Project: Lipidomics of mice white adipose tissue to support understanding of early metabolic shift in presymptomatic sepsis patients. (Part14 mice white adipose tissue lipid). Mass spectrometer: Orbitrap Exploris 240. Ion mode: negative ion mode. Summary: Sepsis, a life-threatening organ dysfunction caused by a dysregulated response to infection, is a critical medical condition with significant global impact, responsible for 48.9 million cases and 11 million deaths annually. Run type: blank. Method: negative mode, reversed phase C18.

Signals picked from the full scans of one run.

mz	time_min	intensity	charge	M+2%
297.047	7.11	1.1e5	-	-
249.978	7.15	9.4e5	-	-
235.926	7.15	8.2e5	-	-
202.079	7.15	6.8e5	1	-
239.949	7.15	4.9e5	-	-
225.897	7.15	4.9e5	-	-
930.199	7.15	4.6e5	1	58
920.170	7.15	4.3e5	1	101
894.094	7.15	3.7e5	1	-
352.853	7.15	3.6e5	-	-
904.128	7.15	3.4e5	1	-
919.095	7.15	3.3e5	-	-
933.133	7.15	3.2e5	1	47
221.025	7.15	3.0e5	-	-
923.106	7.15	2.7e5	1	77
974.104	7.15	2.6e5	1	80
964.075	7.15	2.4e5	1	68
205.988	7.15	2.2e5	-	-
953.053	7.15	2.0e5	-	-
420.841	7.15	2.0e5	1	-
962.076	7.15	1.9e5	1	-
227.894	7.15	1.8e5	-	-
241.946	7.15	1.8e5	-	-
313.968	7.15	1.8e5	-	-
482.811	7.15	1.8e5	-	-
914.146	7.15	1.8e5	1	-
912.135	7.15	1.7e5	1	-
229.874	7.15	1.7e5	-	-
231.932	7.15	1.6e5	-	-
955.049	7.15	1.3e5	-	-
239.903	7.15	1.2e5	-	-
550.798	7.15	1.1e5	-	-
955.180	7.15	1.1e5	1	57
830.092	7.15	1.1e5	-	-
984.134	7.15	1.0e5	-	-
859.198	7.16	2.7e5	1	72
203.087	7.16	2.2e5	-	-
952.052	7.16	2.0e5	-	-
921.093	7.16	2.0e5	1	-
901.243	7.16	1.7e5	1	39
945.021	7.16	1.1e5	-	-
911.063	7.17	2.5e5	1	54
909.065	7.17	1.8e5	1	-
956.097	7.17	1.6e5	-	-
946.072	7.17	1.6e5	1	109
942.024	7.17	1.3e5	-	-
885.063	7.17	1.3e5	-	-
815.232	7.17	1.3e5	1	50
817.158	7.18	1.8e5	1	66
920.097	7.19	1.9e5	-	-
944.020	7.19	1.5e5	-	-
954.049	7.21	1.8e5	-	-
893.150	7.21	1.6e5	1	80
943.025	7.21	1.2e5	-	-
1020.019	7.22	1.0e5	1	53
1028.050	7.24	1.3e5	1	109
956.074	7.29	1.6e5	-	-
305.936	7.37	1.2e5	-	-
207.837	7.38	6.5e5	-	-
205.840	7.38	6.4e5	-	-
215.868	7.38	5.1e5	-	-
217.866	7.38	3.2e5	-	-
229.920	7.38	3.2e5	-	-
231.917	7.38	1.9e5	1	-
906.997	7.46	1.9e5	-	-
912.029	7.47	7.4e5	-	-
915.027	7.47	6.4e5	1	49
904.999	7.47	3.7e5	-	-
903.002	7.47	2.8e5	-	-
964.045	7.48	3.9e5	-	-
203.074	7.49	3.0e5	-	-
892.171	7.49	2.9e5	-	-
907.995	7.49	1.5e5	-	-
914.027	7.50	1.1e6	-	-
203.087	7.50	7.2e5	-	-
913.030	7.50	6.6e5	-	-
903.999	7.50	5.8e5	-	-
905.996	7.50	4.7e5	-	-
902.001	7.50	4.6e5	-	-
946.084	7.50	4.5e5	1	54
893.165	7.50	3.6e5	-	-
859.185	7.50	3.4e5	-	-
1000.092	7.50	2.4e5	1	-
966.097	7.50	2.2e5	-	-
855.132	7.50	2.1e5	-	-
946.156	7.50	1.9e5	-	-
576.863	7.50	1.1e5	-	-
996.029	7.50	1.1e5	-	-
954.049	7.51	1.1e6	1	46
920.081	7.51	7.3e5	1	-
727.107	7.51	6.2e5	1	47
930.115	7.51	5.0e5	1	-
945.083	7.51	4.4e5	-	-
815.178	7.51	4.1e5	-	-
816.179	7.51	3.5e5	-	-
861.185	7.51	2.2e5	1	-
909.146	7.51	1.9e5	-	-
981.061	7.51	1.9e5	1	88
948.018	7.51	1.8e5	-	-
654.089	7.51	1.2e5	-	-
789.144	7.52	8.9e5	1	58
952.049	7.52	8.9e5	1	-
942.021	7.52	8.9e5	1	88
894.163	7.52	3.3e5	1	-
201.071	7.52	2.0e5	-	-
880.154	7.52	1.7e5	-	-
489.829	7.52	1.4e5	-	-
811.127	7.52	1.3e5	1	-
227.496	7.52	1.2e5	-	-
817.155	7.53	8.2e5	1	71
1002.093	7.53	1.6e5	1	-
878.215	7.53	1.6e5	-	-
853.134	7.53	1.6e5	-	-
955.115	7.53	1.4e5	-	-
860.186	7.55	2.6e5	-	-
653.088	7.55	1.8e5	-	-
953.117	7.55	1.7e5	-	-
976.127	7.55	1.4e5	1	-
504.135	7.55	1.2e5	-	-
803.196	7.56	9.9e5	1	50
248.960	7.57	1.1e5	-	-
964.080	7.58	2.0e5	-	-
685.151	7.58	1.1e5	-	-
313.968	7.59	1.4e5	-	-
256.955	7.62	3.3e5	-	-
920.029	7.62	2.2e5	1	57
849.083	7.62	1.7e5	1	-
294.885	7.62	1.6e5	-	-
907.060	7.63	5.5e5	1	43
713.146	7.63	5.4e5	1	38
905.060	7.63	4.8e5	-	-
915.090	7.63	4.0e5	1	75
961.069	7.63	2.7e5	1	-
847.086	7.63	1.5e5	1	-
505.051	7.63	1.4e5	-	-
758.191	7.63	1.4e5	1	-
919.032	7.63	1.3e5	-	-
890.091	7.64	5.4e5	1	-
919.099	7.64	1.8e5	1	-
445.084	7.64	1.3e5	-	-
941.145	7.64	1.1e5	1	90
880.060	7.65	4.0e5	1	-
829.194	7.65	2.8e5	1	85
970.101	7.65	2.6e5	-	-
900.122	7.65	2.4e5	1	-
917.166	7.65	1.6e5	1	46
911.069	7.65	1.3e5	1	-
820.188	7.66	7.0e5	1	56
942.070	7.66	2.1e5	1	80
672.137	7.66	1.9e5	1	-
918.028	7.66	1.8e5	-	-
916.163	7.66	1.7e5	-	-
952.097	7.66	1.3e5	1	72
207.976	7.66	1.1e5	-	-
851.082	7.66	1.0e5	-	-
906.060	7.68	3.5e5	-	-
757.190	7.68	1.7e5	-	-
420.841	7.68	1.1e5	-	-
210.950	7.71	3.6e5	-	-
305.936	7.71	1.3e5	-	-
299.002	7.72	1.7e5	-	-
844.032	7.80	1.1e6	1	65
862.092	7.80	1.0e6	1	86
842.034	7.80	8.4e5	1	-
872.119	7.80	2.8e5	1	45
875.072	7.80	1.2e5	-	-
815.173	7.82	1.2e5	1	-
850.068	7.82	1.2e5	1	-
1009.128	7.83	2.1e5	1	70
1018.019	7.83	1.9e5	1	-
867.038	7.83	1.1e5	1	48
865.040	7.83	1.0e5	-	-
947.181	7.84	5.2e5	1	67
869.164	7.84	4.6e5	1	106
960.052	7.84	3.8e5	1	62
958.059	7.84	3.3e5	1	-
1020.017	7.84	2.6e5	1	59
833.188	7.84	2.2e5	1	67
896.190	7.84	1.5e5	1	78
922.078	7.85	5.2e5	1	89
1028.048	7.85	3.5e5	1	95
903.155	7.85	1.9e5	1	77
879.195	7.85	1.8e5	1	65
567.088	7.85	1.6e5	1	37
521.082	7.85	1.2e5	-	-
1039.077	7.86	1.2e5	1	-
201.802	7.88	1.1e5	-	-
927.074	7.88	1.1e5	-	-
1068.067	7.95	7.7e5	1	76
966.103	7.95	3.2e5	1	82
1054.093	7.95	2.3e5	-	-
1075.106	7.95	1.2e5	-	-
1047.117	7.96	3.4e5	-	-
1057.100	7.96	2.5e5	-	-
957.073	7.96	1.4e5	-	-
297.153	7.96	1.3e5	-	-
893.155	7.98	5.9e5	-	-
1029.099	7.98	2.6e5	-	-
638.832	7.98	2.1e5	-	-
1046.116	7.99	6.3e5	-	-
1065.207	7.99	2.1e5	-	-
1008.151	7.99	1.7e5	-	-
895.155	8.00	5.6e5	1	-
1027.195	8.00	3.7e5	-	-
1036.154	8.00	3.7e5	-	-
1039.127	8.00	3.0e5	-	-
1094.100	8.00	2.9e5	-	-
1118.136	8.00	2.7e5	1	69
434.871	8.00	2.6e5	-	-
1108.108	8.00	2.5e5	-	-
502.859	8.00	1.5e5	-	-
894.156	8.02	5.1e5	-	-
952.331	8.02	4.8e5	1	-
959.227	8.02	4.4e5	-	-
976.232	8.03	5.7e5	-	-
997.122	8.03	4.6e5	1	58
299.044	8.03	4.4e5	-	-
1055.153	8.03	3.1e5	-	-
985.211	8.03	3.1e5	1	-
729.177	8.03	3.0e5	-	-
1086.130	8.03	2.4e5	-	-
298.047	8.04	8.0e5	-	-
953.129	8.04	7.7e5	1	70
1090.104	8.04	6.0e5	1	-
203.074	8.04	5.3e5	-	-
1066.068	8.04	4.9e5	1	-
1055.092	8.04	4.6e5	1	-
1093.102	8.04	4.2e5	-	-
1110.106	8.04	3.9e5	1	-
1101.134	8.04	3.7e5	1	-
1035.155	8.04	3.3e5	-	-
995.194	8.04	3.3e5	-	-
730.178	8.04	3.2e5	1	-
1028.097	8.04	3.2e5	-	-
508.875	8.04	2.8e5	-	-
1066.205	8.04	2.8e5	-	-
1071.179	8.04	2.4e5	-	-
317.072	8.04	2.3e5	-	-
225.025	8.05	1.1e6	-	-
1019.221	8.05	1.0e6	1	-
507.121	8.05	9.6e5	1	33
579.070	8.05	8.6e5	1	43
669.119	8.05	7.3e5	1	40
741.159	8.05	7.2e5	-	-
742.159	8.05	7.2e5	-	-
1034.156	8.05	3.1e5	-	-
227.491	8.05	2.6e5	-	-
201.071	8.06	4.1e5	-	-
995.124	8.07	3.8e5	1	-
390.095	8.07	2.5e5	-	-
1005.152	8.08	3.0e5	1	91
1047.116	8.08	2.5e5	-	-
227.495	8.08	2.4e5	-	-
1029.097	8.08	2.3e5	-	-
977.131	8.08	1.9e5	-	-
1092.102	8.09	5.9e5	-	-
1100.133	8.09	2.8e5	-	-
967.100	8.11	2.9e5	-	-
966.100	8.11	2.8e5	-	-
995.548	8.11	2.1e5	-	-
865.591	8.12	6.6e5	1	-
861.183	8.12	3.8e5	1	-
653.088	8.12	3.8e5	-	-
811.126	8.12	2.4e5	1	-
672.100	8.12	1.8e5	-	-
352.854	8.12	1.5e5	-	-
901.179	8.13	3.8e5	-	-
787.575	8.13	3.1e5	-	-
794.141	8.13	3.0e5	-	-
654.089	8.13	2.7e5	-	-
803.196	8.13	2.2e5	-	-
978.126	8.13	1.5e5	-	-
859.185	8.14	5.1e5	-	-
927.561	8.14	4.0e5	1	-
892.171	8.14	3.6e5	-	-
655.087	8.14	1.9e5	-	-
671.099	8.16	2.5e5	-	-
365.884	8.16	1.7e5	-	-
796.597	8.17	5.3e5	-	-
902.176	8.17	1.6e5	-	-
956.067	8.17	1.5e5	1	-
521.082	8.18	5.2e5	1	29
946.085	8.18	3.3e5	1	54
945.083	8.18	3.3e5	-	-
860.186	8.18	3.1e5	-	-
982.087	8.18	2.3e5	1	-
879.196	8.18	2.2e5	1	-
968.084	8.19	8.2e5	1	76
920.082	8.19	7.1e5	1	-
930.114	8.19	4.8e5	-	-
931.111	8.19	4.7e5	-	-
964.048	8.19	3.8e5	-	-
946.154	8.19	2.6e5	-	-
1000.092	8.19	2.5e5	1	76
950.093	8.19	1.4e5	-	-
433.871	8.19	1.1e5	-	-
567.088	8.20	8.0e5	1	37
876.158	8.20	3.2e5	1	-
972.079	8.20	2.5e5	-	-
229.874	8.20	2.0e5	-	-
299.002	8.21	1.8e5	-	-
963.050	8.22	4.4e5	-	-
489.829	8.22	1.7e5	-	-
1147.093	8.22	1.2e5	-	-
1055.098	8.22	1.1e5	-	-
965.047	8.24	1.0e5	-	-
667.141	8.25	9.9e5	1	47
902.113	8.25	4.3e5	-	-
794.168	8.26	2.0e5	-	-
795.166	8.26	1.6e5	1	51
595.099	8.26	1.2e5	-	-
1132.137	8.26	1.0e5	1	69
341.049	8.27	2.2e5	-	-
793.169	8.27	1.9e5	-	-
884.053	8.29	8.8e5	1	48
882.055	8.29	7.3e5	1	-
937.181	8.29	2.1e5	-	-
903.112	8.30	2.7e5	1	-
1085.129	8.30	1.9e5	1	86
938.182	8.32	1.5e5	-	-
939.181	8.33	1.6e5	1	-
844.031	8.35	1.2e5	1	53
862.092	8.35	1.1e5	1	86
984.041	8.36	6.3e5	1	41
982.043	8.36	5.0e5	1	-
992.072	8.36	4.4e5	1	69
893.162	8.36	3.2e5	-	-
852.063	8.36	2.4e5	1	107
965.119	8.36	1.7e5	1	-
843.167	8.36	1.4e5	-	-
895.157	8.37	2.4e5	1	24
931.131	8.37	1.4e5	-	-
930.133	8.37	1.2e5	-	-
1007.149	8.37	1.2e5	1	88
929.132	8.38	1.3e5	-	-
963.120	8.40	2.2e5	1	-
952.051	8.41	1.8e5	1	-
933.125	8.41	1.3e5	1	59
817.157	8.41	1.1e5	1	61
944.019	8.42	1.3e5	1	54
942.021	8.43	1.1e5	1	-
954.049	8.44	1.8e5	1	-
1044.009	8.49	1.9e5	1	43
1042.012	8.49	1.6e5	1	-
1096.956	8.49	1.3e5	-	-
1052.039	8.51	1.2e5	1	77
1107.980	8.53	4.7e5	1	64
1105.982	8.53	3.1e5	1	-
1097.951	8.53	2.3e5	1	68
953.122	8.53	1.6e5	1	79
1095.954	8.53	1.5e5	-	-
1116.011	8.53	1.5e5	1	108
1097.087	8.54	1.3e5	1	98
1119.011	8.54	1.0e5	1	-
968.082	8.67	2.5e5	1	92
949.174	8.67	1.6e5	-	-
1008.146	8.68	1.1e5	-	-
1017.041	8.68	1.1e5	-	-
743.139	8.69	3.3e5	1	47
959.056	8.69	1.2e5	-	-
950.165	8.70	1.2e5	1	47
862.091	8.70	1.1e5	1	93
1026.070	8.71	2.4e5	1	102
947.181	8.71	2.4e5	1	-
852.063	8.71	2.1e5	1	-
960.051	8.71	1.8e5	1	52
1018.038	8.71	1.6e5	1	70
1016.039	8.71	1.5e5	-	-
1007.145	8.71	1.2e5	-	-
844.031	8.71	1.2e5	1	61
843.167	8.71	1.1e5	1	57
854.060	8.73	2.6e5	1	45
869.164	8.74	1.1e5	-	-
871.163	8.75	1.1e5	1	-
709.551	8.76	2.3e5	1	11
492.109	8.87	1.1e5	-	-
984.041	8.90	1.5e5	1	39
1088.127	8.92	5.0e5	-	-
982.043	8.92	1.2e5	1	-
1085.128	8.93	6.7e5	-	-
1086.129	8.95	7.3e5	1	-
1257.997	8.95	3.9e5	1	72
1089.125	8.95	2.8e5	1	26
1255.999	8.96	2.5e5	1	-
1247.968	8.96	1.9e5	1	92
493.242	8.99	1.6e5	-	-
202.079	9.05	5.8e5	-	-
1021.199	9.05	4.7e5	1	71
1025.156	9.05	3.3e5	1	97
970.202	9.05	3.0e5	1	81
1035.073	9.05	2.1e5	1	50
203.087	9.05	1.9e5	-	-
1196.031	9.05	1.3e5	-	-
994.101	9.05	1.1e5	1	-
817.157	9.06	9.2e5	1	67
977.170	9.06	7.2e5	1	79
727.107	9.06	4.0e5	-	-
943.184	9.06	3.8e5	1	96
728.108	9.06	3.1e5	1	36
907.207	9.06	2.6e5	-	-
